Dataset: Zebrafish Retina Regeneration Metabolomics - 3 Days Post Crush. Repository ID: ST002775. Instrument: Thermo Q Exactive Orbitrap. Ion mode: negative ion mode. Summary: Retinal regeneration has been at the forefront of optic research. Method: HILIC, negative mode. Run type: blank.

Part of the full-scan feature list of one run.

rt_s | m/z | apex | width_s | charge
319 | 117.928 | 3.2e6 | 5 | -
319 | 232.925 | 2.6e6 | 35 | -
319 | 313.932 | 6.2e5 | 31 | -
319 | 174.954 | 4.2e5 | 35 | -
319 | 370.869 | 2.6e5 | 32 | 1
320 | 235.954 | 1.3e6 | 37 | -
320 | 173.957 | 6.7e5 | 34 | -
320 | 154.947 | 5.1e5 | 9 | -
321 | 89.023 | 3.4e6 | 35 | -
323 | 116.927 | 3.1e7 | 23 | -
323 | 158.938 | 7.6e6 | 7 | -
323 | 118.926 | 9.1e5 | 28 | -
323 | 237.871 | 3.2e5 | 13 | -
323 | 234.872 | 3.0e5 | 12 | -
324 | 141.016 | 1.8e7 | 9 | 1
324 | 217.003 | 2.9e6 | 52 | -
324 | 240.871 | 4.9e5 | 16 | -
324 | 238.870 | 3.4e5 | 13 | -
325 | 115.039 | 1.5e6 | 130 | -
325 | 101.023 | 6.7e5 | 69 | -
326 | 89.023 | 3.6e6 | 12 | 1
326 | 156.990 | 1.4e6 | 6 | 1
326 | 75.008 | 6.5e5 | 51 | -
327 | 317.977 | 4.8e5 | 22 | 1
327 | 299.007 | 3.6e5 | 24 | 1
328 | 158.938 | 9.1e6 | 5 | -
328 | 254.961 | 4.6e5 | 142 | -
328 | 316.979 | 4.4e5 | 20 | 1
330 | 116.927 | 2.9e7 | 8 | -
330 | 146.965 | 7.9e6 | 12 | -
330 | 236.953 | 2.0e6 | 9 | 1
330 | 118.926 | 8.6e5 | 7 | -
330 | 215.010 | 8.1e5 | 51 | 1
330 | 156.944 | 6.2e5 | 31 | -
330 | 201.906 | 5.3e5 | 8 | -
330 | 160.937 | 3.6e5 | 18 | -
330 | 124.006 | 3.0e5 | 5 | -
330 | 132.923 | 2.9e5 | 8 | -
330 | 237.953 | 2.7e5 | 10 | 1
330 | 174.934 | 2.7e5 | 7 | -
330 | 99.925 | 2.5e5 | 5 | -
331 | 129.055 | 7.1e5 | 423 | -
331 | 187.097 | 2.6e5 | 5 | -
332 | 119.034 | 5.0e6 | 5 | -
332 | 131.034 | 1.0e6 | 4 | -
335 | 127.000 | 7.8e6 | 6 | -
336 | 119.034 | 4.5e6 | 7 | -
337 | 141.016 | 1.3e8 | 9 | 1
339 | 127.000 | 8.2e6 | 7 | 1
339 | 223.020 | 8.1e6 | 7 | 1
339 | 305.024 | 4.4e6 | 7 | 1
339 | 387.027 | 2.1e6 | 7 | 1
339 | 143.991 | 1.6e6 | 8 | 1
339 | 469.030 | 9.8e5 | 6 | 1
339 | 209.004 | 6.5e5 | 7 | 1
339 | 551.033 | 6.1e5 | 5 | 1
339 | 291.008 | 5.9e5 | 7 | 1
339 | 373.011 | 3.4e5 | 8 | 1
339 | 129.975 | 2.8e5 | 4 | -
339 | 633.037 | 2.7e5 | 5 | -
340 | 141.016 | 1.4e8 | 5 | 1
340 | 116.927 | 8.2e6 | 7 | -
343 | 101.980 | 8.4e5 | 10 | -
343 | 119.946 | 6.0e5 | 9 | -
343 | 116.971 | 3.6e5 | 31 | -
343 | 116.926 | 3.0e5 | 6 | -
344 | 201.906 | 2.7e5 | 18 | -
345 | 116.928 | 1.6e7 | 6 | -
345 | 154.947 | 3.3e5 | 18 | -
347 | 158.938 | 3.6e6 | 9 | -
347 | 101.060 | 8.7e5 | 17 | -
348 | 155.001 | 3.9e6 | 4 | -
348 | 117.018 | 4.9e5 | 4 | -
349 | 143.107 | 1.3e6 | 21 | -
350 | 201.997 | 1.3e6 | 4 | -
350 | 118.022 | 1.0e6 | 4 | -
350 | 99.008 | 3.2e5 | 5 | -
350 | 199.022 | 3.0e5 | 3 | -
352 | 116.928 | 1.9e7 | 4 | -
352 | 154.947 | 4.4e5 | 7 | -
352 | 133.013 | 2.9e5 | 12 | -
353 | 145.050 | 1.3e6 | 5 | 1
354 | 101.060 | 8.8e5 | 7 | -
356 | 155.001 | 4.3e6 | 7 | -
357 | 236.953 | 1.3e6 | 21 | -
360 | 116.927 | 1.9e7 | 4 | -
360 | 101.060 | 8.9e5 | 5 | -
363 | 116.928 | 1.9e7 | 5 | -
363 | 341.110 | 4.7e6 | 6 | 1
363 | 401.131 | 4.6e6 | 5 | 1
363 | 377.086 | 4.5e6 | 6 | 1
363 | 404.105 | 3.0e6 | 6 | 1
363 | 459.046 | 1.3e6 | 6 | 1
363 | 426.126 | 1.1e6 | 6 | 1
363 | 483.134 | 5.6e5 | 5 | 1
364 | 155.001 | 4.7e6 | 8 | -
364 | 131.034 | 2.6e6 | 4 | 1
365 | 101.060 | 1.0e6 | 9 | -
366 | 196.072 | 9.8e5 | 5 | 1
366 | 133.013 | 3.8e5 | 14 | -
